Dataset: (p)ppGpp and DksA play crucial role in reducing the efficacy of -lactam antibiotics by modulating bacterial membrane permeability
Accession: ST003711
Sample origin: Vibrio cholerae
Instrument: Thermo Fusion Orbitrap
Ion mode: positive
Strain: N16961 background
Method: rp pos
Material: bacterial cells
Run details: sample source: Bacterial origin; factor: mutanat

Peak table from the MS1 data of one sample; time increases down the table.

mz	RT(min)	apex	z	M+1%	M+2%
113.0347	8.64	5.5e3	-	-	-
564.1648	8.64	4.8e3	-	-	-
209.0784	8.64	4.7e3	-	-	-
253.2526	8.64	4.3e3	-	-	-
139.0754	8.67	3.9e4	-	-	-
101.0962	8.67	3.7e4	-	-	-
217.1198	8.67	1.9e4	-	-	-
130.9630	8.67	1.8e4	-	-	-
173.9848	8.67	1.0e4	-	-	-
221.1167	8.67	7.5e3	-	-	-
163.9876	8.67	6.0e3	-	-	-
82.9450	8.67	5.7e3	-	-	-
146.0812	8.67	4.8e3	-	-	-
145.1224	8.70	3.9e4	-	-	-
236.1857	8.70	3.9e4	-	-	-
219.0473	8.70	2.1e4	-	-	-
403.1940	8.70	1.4e4	-	-	-
757.1878	8.70	1.1e4	-	-	-
305.2687	8.70	9.7e3	-	-	-
127.9794	8.70	8.8e3	-	-	-
143.9969	8.70	6.3e3	-	-	-
375.1829	8.70	5.4e3	-	-	-
295.0853	8.73	2.9e4	-	-	-
74.0602	8.73	1.5e4	-	-	-
331.2090	8.73	1.3e4	-	-	-
251.1643	8.73	1.3e4	-	-	-
923.7113	8.73	1.2e4	-	-	-
118.0864	8.73	8.5e3	-	-	-
173.5388	8.73	7.9e3	-	-	-
142.9494	8.73	7.7e3	-	-	-
189.0886	8.73	6.9e3	-	-	-
225.1850	8.73	5.9e3	-	-	-
225.1098	8.76	3.7e4	-	-	-
203.1066	8.76	3.1e4	-	-	-
781.1655	8.76	1.8e4	1	41	-
123.0805	8.76	1.1e4	-	-	-
217.1435	8.76	8.5e3	-	-	-
203.1278	8.76	8.2e3	-	-	-
468.1020	8.76	7.2e3	-	-	-
263.0890	8.76	5.7e3	-	-	-
235.1541	8.79	4.2e4	-	-	-
252.1806	8.79	4.1e4	-	-	-
207.1591	8.79	1.8e4	-	-	-
140.9525	8.79	1.3e4	-	-	-
109.0649	8.79	9.7e3	-	-	-
172.9787	8.79	6.2e3	-	-	-
239.1280	8.82	2.1e4	-	-	-
151.0754	8.82	1.6e4	-	-	-
205.1203	8.82	1.4e4	-	-	-
221.1166	8.82	1.0e4	-	-	-
209.1173	8.82	1.0e4	-	-	-
177.0071	8.82	7.5e3	-	-	-
70.9806	8.82	7.1e3	-	-	-
158.0125	8.82	6.9e3	-	-	-
394.3470	8.82	6.4e3	-	-	-
143.9591	8.82	6.1e3	-	-	-
137.0296	8.82	6.1e3	-	-	-
144.9809	8.82	6.0e3	-	-	-
179.1067	8.85	3.6e4	-	-	-
155.1067	8.85	3.1e4	-	-	-
291.1202	8.85	2.1e4	-	-	-
231.0992	8.85	1.8e4	-	-	-
286.1650	8.85	1.6e4	-	-	-
315.1340	8.85	1.1e4	-	-	-
171.1014	8.85	8.7e3	-	-	-
120.0198	8.85	8.3e3	-	-	-
185.0807	8.85	8.0e3	-	-	-
289.1047	8.85	7.3e3	-	-	-
225.1485	8.85	7.1e3	-	-	-
85.0649	8.85	6.5e3	-	-	-
136.1050	8.85	6.0e3	-	-	-
142.0350	8.85	5.5e3	-	-	-
219.0992	8.88	4.2e4	-	-	-
183.0992	8.88	3.6e4	-	-	-
288.2534	8.88	3.3e4	-	-	-
197.1172	8.88	3.2e4	-	-	-
236.0717	8.88	2.8e4	-	-	-
294.1702	8.88	2.5e4	-	-	-
214.0896	8.88	2.2e4	-	-	-
177.0910	8.88	2.1e4	-	-	-
285.1912	8.88	1.7e4	-	-	-
263.1253	8.88	1.3e4	-	-	-
181.1223	8.88	1.2e4	-	-	-
563.1616	8.88	1.2e4	-	-	-
217.0472	8.88	4.4e3	-	-	-
244.2271	8.91	4.1e4	-	-	-
293.1358	8.91	2.4e4	-	-	-
107.9669	8.91	2.3e4	-	-	-
177.0886	8.91	1.4e4	-	-	-
197.1148	8.91	1.1e4	-	-	-
165.0901	8.91	9.5e3	-	-	-
154.9647	8.91	4.8e3	-	-	-
749.1949	8.94	4.2e4	-	-	-
87.0442	8.94	2.8e4	-	-	-
228.2322	8.94	1.3e4	-	-	-
229.1436	8.94	9.1e3	-	-	-
185.1172	8.97	4.0e4	-	-	-
167.1067	8.97	3.8e4	-	-	-
317.1411	8.97	3.4e4	-	-	-
401.1597	8.97	3.3e4	-	-	-
